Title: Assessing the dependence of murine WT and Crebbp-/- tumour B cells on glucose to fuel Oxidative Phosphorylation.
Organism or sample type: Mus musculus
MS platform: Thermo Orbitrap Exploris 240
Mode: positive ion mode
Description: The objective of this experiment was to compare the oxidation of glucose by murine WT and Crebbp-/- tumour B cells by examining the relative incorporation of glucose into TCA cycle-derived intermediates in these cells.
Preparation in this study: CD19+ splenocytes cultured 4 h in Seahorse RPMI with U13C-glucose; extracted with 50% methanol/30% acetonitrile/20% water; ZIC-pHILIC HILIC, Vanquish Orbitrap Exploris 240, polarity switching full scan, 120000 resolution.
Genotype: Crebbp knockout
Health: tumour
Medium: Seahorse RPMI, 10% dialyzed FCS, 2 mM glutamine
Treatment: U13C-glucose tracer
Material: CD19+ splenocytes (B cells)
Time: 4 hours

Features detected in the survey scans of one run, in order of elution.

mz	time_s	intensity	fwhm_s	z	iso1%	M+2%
362.023	975	6.4e4	37	-	-	-
186.912	976	6.4e4	35	-	-	-
142.948	977	8.9e4	73	-	-	-
302.869	977	5.8e4	64	-	-	-
95.061	978	1.1e6	4	-	-	-
136.950	978	6.8e4	100	-	-	-
212.089	979	3.0e5	26	-	-	-
143.040	979	6.6e4	19	-	-	-
218.949	980	7.6e4	120	-	-	-
193.161	980	6.1e4	16	-	-	-
162.929	981	2.4e5	33	-	-	-
296.926	981	1.1e5	106	-	-	-
194.118	984	1.1e6	8	-	-	-
194.085	984	1.1e6	16	-	-	-
118.086	984	5.8e5	5	-	-	-
128.082	984	1.4e5	152	-	-	-
95.061	985	1.1e6	12	-	-	-
102.055	985	3.2e5	16	-	-	-
276.196	985	2.9e5	165	-	-	-
608.272	985	5.5e4	17	-	-	-
296.052	986	1.1e5	87	-	-	-
300.195	986	5.6e4	42	-	-	-
212.137	988	6.6e4	31	-	-	-
175.133	989	5.8e4	23	-	-	-
329.005	989	5.7e4	97	-	-	-
102.055	990	3.2e5	4	-	-	-
406.203	990	7.5e4	135	-	-	-
118.086	991	5.4e5	5	-	-	-
212.089	992	4.0e5	29	-	-	-
162.929	992	2.1e5	5	-	-	-
277.199	994	6.9e4	99	-	-	-
217.950	994	6.6e4	174	-	-	-
101.079	995	3.6e5	10	-	-	-
139.018	995	2.5e5	51	-	-	-
212.052	995	6.3e4	20	-	-	-
578.274	997	6.9e4	105	-	-	-
327.008	997	6.2e4	115	-	-	-
404.192	997	5.4e4	12	-	-	-
339.621	998	1.4e5	62	2	26	-
126.103	999	5.4e4	118	-	-	-
511.733	1000	3.1e5	107	-	-	-
162.929	1003	2.2e5	12	-	-	-
95.061	1005	1.1e6	16	-	-	-
139.018	1005	2.6e5	29	-	-	-
198.001	1005	6.7e4	59	-	-	-
198.905	1005	5.5e4	74	-	-	-
186.124	1006	3.9e5	57	-	-	-
397.686	1006	1.8e5	45	-	-	-
407.192	1006	1.0e5	30	-	-	-
216.066	1006	8.3e4	112	-	-	-
601.288	1006	6.9e4	196	-	-	-
236.897	1007	7.8e4	134	-	-	-
194.118	1008	1.1e6	23	-	-	-
118.086	1008	6.0e5	16	-	-	-
212.138	1008	8.5e4	20	-	-	-
397.184	1009	4.0e5	135	-	-	-
100.074	1009	6.5e4	27	-	-	-
98.071	1011	1.5e5	6	-	-	-
657.256	1011	1.1e5	75	-	-	-
103.087	1011	7.8e4	6	-	-	-
85.076	1011	7.4e4	5	-	-	-
100.078	1011	5.5e4	17	-	-	-
194.085	1011	1.1e6	5	-	-	-
95.061	1012	1.1e6	10	-	-	-
212.088	1012	3.5e5	21	-	-	-
503.230	1012	9.5e4	59	-	-	-
196.080	1013	8.0e4	145	-	-	-
175.133	1013	7.0e4	29	-	-	-
351.938	1014	7.8e4	157	-	-	-
194.085	1015	1.1e6	8	-	-	-
234.073	1015	8.2e4	13	-	-	-
162.929	1016	2.2e5	149	-	-	-
97.991	1017	4.8e5	48	-	-	-
445.165	1018	1.1e6	113	1	14	-
194.118	1018	1.0e6	11	-	-	-
656.253	1018	3.8e5	90	-	-	-
102.055	1019	3.6e5	32	-	-	-
128.954	1021	1.9e5	25	-	-	-
374.903	1021	8.1e4	123	-	-	-
252.049	1022	5.9e4	16	-	-	-
212.089	1023	4.2e5	25	-	-	-
212.077	1023	6.9e4	22	-	-	-
219.983	1024	5.3e4	58	-	-	-
95.061	1025	1.1e6	11	-	-	-
118.086	1025	5.9e5	14	-	-	-
212.108	1025	8.0e4	10	-	-	-
512.235	1027	1.6e5	82	-	-	-
447.161	1027	1.1e5	88	-	-	-
297.960	1027	6.4e4	133	-	-	-
354.036	1027	6.3e4	128	-	-	-
102.055	1028	3.4e5	11	-	-	-
194.118	1030	1.0e6	12	-	-	-
212.139	1030	8.2e4	7	-	-	-
212.112	1030	7.0e4	18	-	-	-
257.153	1030	7.0e4	51	-	-	-
95.061	1031	1.0e6	5	-	-	-
294.056	1033	5.3e4	20	-	-	-
212.088	1034	3.8e5	13	-	-	-
137.984	1034	8.9e4	195	-	-	-
118.086	1035	5.2e5	8	-	-	-
194.118	1037	1.1e6	7	-	-	-
212.099	1037	9.5e5	5	-	-	-
212.103	1037	4.4e5	4	-	-	-
315.159	1037	2.2e5	111	-	-	-
382.201	1037	1.6e5	104	-	-	-
218.984	1037	7.4e4	109	-	-	-
95.061	1038	1.0e6	6	-	-	-
129.066	1038	7.1e4	50	-	-	-
236.073	1040	2.4e5	153	-	-	-
128.071	1040	6.2e4	126	-	-	-
407.193	1041	8.4e4	38	-	-	-
194.118	1042	9.9e5	5	-	-	-
212.053	1043	7.5e4	44	-	-	-
102.055	1044	4.1e5	36	-	-	-
274.944	1044	5.5e4	25	-	-	-
194.118	1045	1.0e6	9	-	-	-
118.086	1045	5.6e5	44	-	-	-
212.089	1045	4.4e5	36	-	-	-
139.018	1045	2.9e5	25	-	-	-
582.273	1045	1.9e5	199	-	-	-
502.728	1048	1.9e5	79	-	-	-
323.175	1048	9.4e4	81	-	-	-
600.284	1049	2.8e5	195	-	-	-
424.187	1049	1.3e5	89	-	-	-
171.959	1050	7.1e4	124	-	-	-
252.049	1050	5.7e4	19	-	-	-
175.133	1051	5.9e4	31	-	-	-
195.088	1052	1.1e5	173	-	-	-
304.937	1052	5.8e4	165	-	-	-
212.118	1052	5.3e4	31	-	-	-
197.017	1053	1.1e5	170	-	-	-
242.158	1053	5.5e4	17	-	-	-
297.160	1055	5.8e4	9	-	-	-
229.155	1055	5.6e4	19	-	-	-
194.118	1056	1.0e6	5	-	-	-
423.183	1056	8.1e5	102	-	-	-
213.095	1056	4.8e5	175	-	-	-
186.124	1056	3.8e5	18	-	-	-
425.179	1057	7.3e4	72	-	-	-
125.071	1057	5.8e4	101	-	-	-
212.082	1058	7.9e4	5	-	-	-
139.018	1059	2.7e5	14	-	-	-
123.040	1059	1.3e5	196	-	-	-
212.077	1059	5.6e4	23	-	-	-
188.092	1059	5.5e4	54	-	-	-
95.061	1060	1.0e6	12	-	-	-
213.092	1061	1.6e5	180	-	-	-
252.049	1063	5.7e4	17	-	-	-
212.115	1063	5.7e4	25	-	-	-
380.174	1064	5.3e4	23	-	-	-
212.099	1067	1.0e6	6	-	-	-
194.118	1067	9.9e5	12	-	-	-
301.147	1067	1.7e5	143	-	-	-
212.107	1067	1.4e5	4	-	-	-
215.103	1068	5.8e4	107	-	-	-
212.111	1069	6.2e4	10	-	-	-
95.061	1071	9.0e5	5	-	-	-
212.090	1071	4.4e5	20	-	-	-
84.045	1071	8.2e4	195	-	-	-
126.055	1071	6.6e4	146	-	-	-
120.066	1071	6.4e4	116	-	-	-
132.102	1071	6.2e4	238	-	-	-
273.960	1072	1.2e5	183	-	-	-
96.957	1073	2.1e5	194	-	-	-
292.142	1073	1.6e5	142	-	-	-
450.011	1073	6.9e4	18	-	-	-
95.061	1074	9.1e5	6	-	-	-
155.990	1077	5.3e4	25	-	-	-
212.137	1078	9.0e4	7	-	-	-
95.061	1079	8.2e5	5	-	-	-
214.102	1079	1.0e5	57	-	-	-
482.232	1079	8.2e4	19	-	-	-
139.018	1080	2.9e5	89	-	-	-
118.086	1082	5.1e5	5	-	-	-
274.994	1082	5.6e4	125	-	-	-
212.102	1083	5.3e5	40	-	-	-
118.086	1087	4.8e5	15	-	-	-
212.103	1087	4.2e5	5	-	-	-
212.089	1087	3.7e5	5	-	-	-
212.107	1087	1.2e5	11	-	-	-
118.086	1088	4.5e5	3	-	-	-
212.109	1088	8.0e4	27	-	-	-
212.052	1089	8.5e4	10	-	-	-
102.055	1092	4.3e5	26	-	-	-
98.071	1092	2.0e5	4	-	-	-
85.076	1092	5.8e4	11	-	-	-
175.133	1094	5.5e4	35	-	-	-
219.971	1095	7.8e4	145	-	-	-
291.640	1096	6.2e5	213	-	-	-
212.138	1096	8.1e4	27	-	-	-
194.085	1097	1.1e6	7	-	-	-
212.099	1098	1.0e6	8	-	-	-
203.085	1099	1.4e5	384	-	-	-
212.052	1100	8.1e4	16	-	-	-
194.118	1102	8.6e5	4	-	-	-
174.001	1102	6.3e4	136	-	-	-
583.277	1105	5.7e4	43	-	-	-
102.055	1108	4.1e5	11	-	-	-
212.053	1110	6.7e4	5	-	-	-
194.085	1111	1.1e6	19	-	-	-
212.099	1112	9.9e5	6	-	-	-
97.991	1113	5.4e5	96	-	-	-
212.090	1113	4.4e5	9	-	-	-
175.133	1114	5.7e4	26	-	-	-
194.118	1116	8.0e5	19	-	-	-
102.055	1118	4.0e5	5	-	-	-
212.098	1119	9.7e5	7	-	-	-
212.102	1119	3.8e5	21	-	-	-
140.997	1119	5.3e4	42	-	-	-
300.645	1121	5.4e5	227	-	-	-
212.089	1123	2.9e5	7	-	-	-
233.967	1123	7.7e4	122	-	-	-
250.042	1124	7.6e4	119	-	-	-
462.147	1125	9.2e4	138	-	-	-
97.991	1129	5.5e5	32	-	-	-
119.040	1131	1.1e5	172	-	-	-
94.065	1134	6.4e4	104	-	-	-
280.121	1140	1.7e5	34	-	-	-
102.055	1141	4.4e5	31	-	-	-
263.146	1143	1.6e5	195	-	-	-
356.006	1144	1.5e5	192	-	-	-
175.133	1144	5.7e4	33	-	-	-
407.192	1145	6.1e4	11	-	-	-
212.088	1146	4.2e5	26	-	-	-
212.090	1146	4.0e5	20	-	-	-
212.102	1146	3.6e5	24	-	-	-
343.164	1146	1.3e5	11	-	-	-
502.728	1147	1.6e5	9	2	50	-
461.139	1147	9.3e4	16	-	-	-
194.085	1148	1.1e6	23	-	-	-
511.733	1148	2.8e5	11	2	38	-
283.165	1148	7.0e4	21	-	-	-
445.165	1149	1.1e6	21	1	14	10
290.035	1149	2.7e5	181	-	-	-
656.253	1149	1.2e5	10	-	-	-
212.108	1149	7.9e4	21	-	-	-
395.999	1149	6.8e4	19	-	-	-
212.080	1149	6.2e4	12	-	-	-
291.069	1150	2.2e5	152	-	-	-
315.159	1150	1.3e5	14	-	-	-
212.105	1150	1.3e5	21	-	-	-
545.999	1150	7.9e4	24	-	-	-
250.051	1151	8.7e5	21	1	7	8
236.073	1151	2.7e5	23	-	-	-
103.087	1151	1.9e5	5	-	-	-
212.138	1151	7.1e4	19	-	-	-
461.130	1151	6.8e4	26	-	-	-
194.118	1152	8.9e5	31	-	-	-
128.082	1152	1.3e5	33	-	-	-
616.288	1152	9.8e4	21	-	-	-
330.009	1152	8.1e4	14	-	-	-
304.248	1152	7.7e4	15	-	-	-
288.253	1152	7.5e4	16	-	-	-
300.253	1152	6.8e4	16	-	-	-
123.055	1152	6.3e4	171	-	-	-
239.149	1152	5.8e4	14	-	-	-
298.163	1152	5.7e4	20	-	-	-
325.310	1152	5.7e4	16	-	-	-
327.008	1152	7.4e5	16	1	9	87
279.159	1152	3.9e5	15	1	16	-
328.202	1152	2.6e5	17	1	21	-
370.234	1152	2.3e5	21	1	24	-
269.248	1152	2.2e5	15	-	-	-
482.405	1152	2.0e5	18	1	24	-
220.133	1152	1.9e5	19	-	-	-
360.181	1152	1.9e5	13	-	-	-
149.060	1152	1.4e5	14	-	-	-
342.218	1152	1.4e5	21	-	-	-
149.023	1152	1.4e5	16	-	-	-
199.169	1152	1.4e5	16	-	-	-
447.346	1152	1.3e5	18	-	-	-
408.368	1152	1.3e5	20	-	-	-
286.201	1152	1.2e5	20	-	-	-
388.342	1152	1.1e5	15	-	-	-
213.185	1152	1.1e5	22	-	-	-
227.212	1152	1.1e5	10	-	-	-
364.342	1152	1.0e5	12	-	-	-
267.232	1152	9.8e4	16	-	-	-
388.212	1152	9.6e4	16	-	-	-
237.185	1152	9.2e4	14	-	-	-
234.185	1152	9.1e4	16	-	-	-
423.249	1152	8.9e4	22	-	-	-
614.484	1152	8.8e4	19	-	-	-
271.227	1152	8.6e4	21	-	-	-
265.216	1152	8.3e4	12	-	-	-
358.163	1152	8.3e4	18	-	-	-
229.180	1152	8.3e4	20	-	-	-
301.180	1152	8.0e4	10	-	-	-
289.274	1152	8.0e4	14	-	-	-
216.196	1152	7.1e4	20	-	-	-
279.232	1152	6.4e4	20	-	-	-
482.363	1152	6.3e4	18	-	-	-
107.070	1152	6.0e4	20	-	-	-
294.206	1152	5.9e4	18	-	-	-
600.469	1152	5.7e4	23	-	-	-
200.201	1152	5.5e4	13	-	-	-
257.211	1152	5.3e4	21	-	-	-
185.154	1152	5.3e4	20	-	-	-
391.284	1153	6.8e5	17	1	25	-
610.184	1153	6.2e5	19	1	52	33
235.080	1153	3.9e5	23	-	-	-
353.207	1153	3.3e5	19	1	17	-
336.326	1153	3.2e5	15	1	25	-
316.285	1153	2.9e5	17	1	17	-
343.154	1153	2.7e5	10	-	-	-
394.353	1153	2.6e5	17	1	24	-
438.379	1153	2.6e5	19	1	28	-
331.002	1153	2.5e5	9	-	-	-
243.149	1153	2.4e5	14	-	-	-
331.202	1153	2.2e5	18	-	-	-
372.347	1153	2.2e5	14	1	24	-
350.327	1153	2.0e5	11	-	-	-
298.274	1153	1.9e5	12	-	-	-
256.227	1153	1.7e5	15	-	-	-
283.263	1153	1.7e5	9	-	-	-
214.180	1153	1.7e5	19	-	-	-
316.188	1153	1.6e5	13	-	-	-
261.160	1153	1.6e5	18	-	-	-
278.212	1153	1.4e5	15	-	-	-
314.269	1153	1.3e5	11	-	-	-
496.421	1153	1.3e5	9	-	-	-
352.321	1153	1.3e5	15	-	-	-
428.276	1153	1.3e5	16	-	-	-
329.211	1153	1.2e5	19	-	-	-
570.458	1153	1.2e5	20	1	42	-
193.159	1153	1.1e5	20	-	-	-
297.279	1153	1.1e5	14	-	-	-
286.274	1153	1.1e5	14	-	-	-
426.366	1153	1.1e5	20	-	-	-
330.264	1153	1.0e5	18	-	-	-
222.149	1153	9.5e4	17	-	-	-
300.290	1153	9.3e4	13	-	-	-
311.295	1153	9.3e4	15	-	-	-
285.185	1153	9.1e4	20	-	-	-
175.148	1153	9.1e4	13	-	-	-
251.201	1153	9.0e4	13	-	-	-
306.300	1153	8.6e4	12	-	-	-
330.218	1153	8.6e4	21	-	-	-
290.269	1153	8.5e4	12	-	-	-
421.233	1153	8.5e4	20	-	-	-
269.190	1153	8.0e4	16	-	-	-
556.442	1153	6.6e4	19	-	-	-
311.258	1153	6.4e4	15	-	-	-
295.263	1153	6.2e4	11	-	-	-
259.190	1153	5.6e4	5	-	-	-
281.211	1153	5.4e4	8	-	-	-
320.165	1153	5.3e4	16	-	-	-
212.103	1154	3.0e5	5	-	-	-
371.316	1154	2.9e5	21	1	26	-
406.222	1154	2.5e5	21	1	22	-
332.149	1154	2.5e5	18	1	18	-
312.326	1154	2.3e5	19	1	23	-
241.216	1154	2.2e5	15	-	-	-
526.432	1154	1.4e5	20	1	32	-
297.242	1154	1.4e5	13	-	-	-
284.295	1154	1.4e5	17	-	-	-
296.052	1154	1.4e5	25	-	-	-
452.395	1154	1.4e5	14	-	-	-
257.165	1154	1.3e5	20	-	-	-
413.266	1154	1.1e5	14	-	-	-
687.201	1154	1.1e5	15	-	-	-
283.227	1154	1.1e5	20	-	-	-
380.337	1154	1.1e5	21	-	-	-
280.264	1154	1.1e5	14	-	-	-
468.390	1154	9.5e4	17	-	-	-
281.248	1154	9.3e4	17	-	-	-
294.134	1154	8.6e4	19	-	-	-
540.447	1154	8.5e4	19	-	-	-
253.216	1154	8.4e4	14	-	-	-
336.311	1154	8.4e4	16	-	-	-
308.197	1154	8.4e4	20	-	-	-
285.242	1154	7.6e4	16	-	-	-
152.047	1154	6.8e4	21	-	-	-
399.108	1154	6.5e4	15	-	-	-
282.279	1154	6.5e4	17	-	-	-
517.392	1154	6.0e4	9	-	-	-
251.000	1154	6.0e4	14	-	-	-
328.321	1154	5.8e4	11	-	-	-
664.457	1154	5.8e4	9	-	-	-
419.316	1155	3.2e5	18	1	30	-
297.160	1155	2.5e5	15	-	-	-
163.075	1155	2.3e5	19	-	-	-
227.200	1155	1.9e5	15	1	24	-
211.169	1155	1.7e5	20	-	-	-
275.175	1155	1.6e5	14	-	-	-
280.170	1155	1.5e5	14	-	-	-
256.059	1155	1.5e5	31	-	-	-
226.159	1155	1.5e5	15	-	-	-
286.238	1155	1.3e5	12	-	-	-
424.363	1155	1.3e5	13	-	-	-
243.207	1155	1.1e5	18	-	-	-
354.337	1155	1.1e5	17	-	-	-
354.206	1155	1.0e5	17	-	-	-
256.264	1155	9.6e4	15	-	-	-
311.164	1155	9.3e4	13	-	-	-
230.118	1155	8.7e4	19	-	-	-
512.416	1155	8.4e4	19	-	-	-
249.185	1155	8.1e4	15	-	-	-
242.211	1155	8.0e4	15	-	-	-
663.454	1155	8.0e4	15	-	-	-
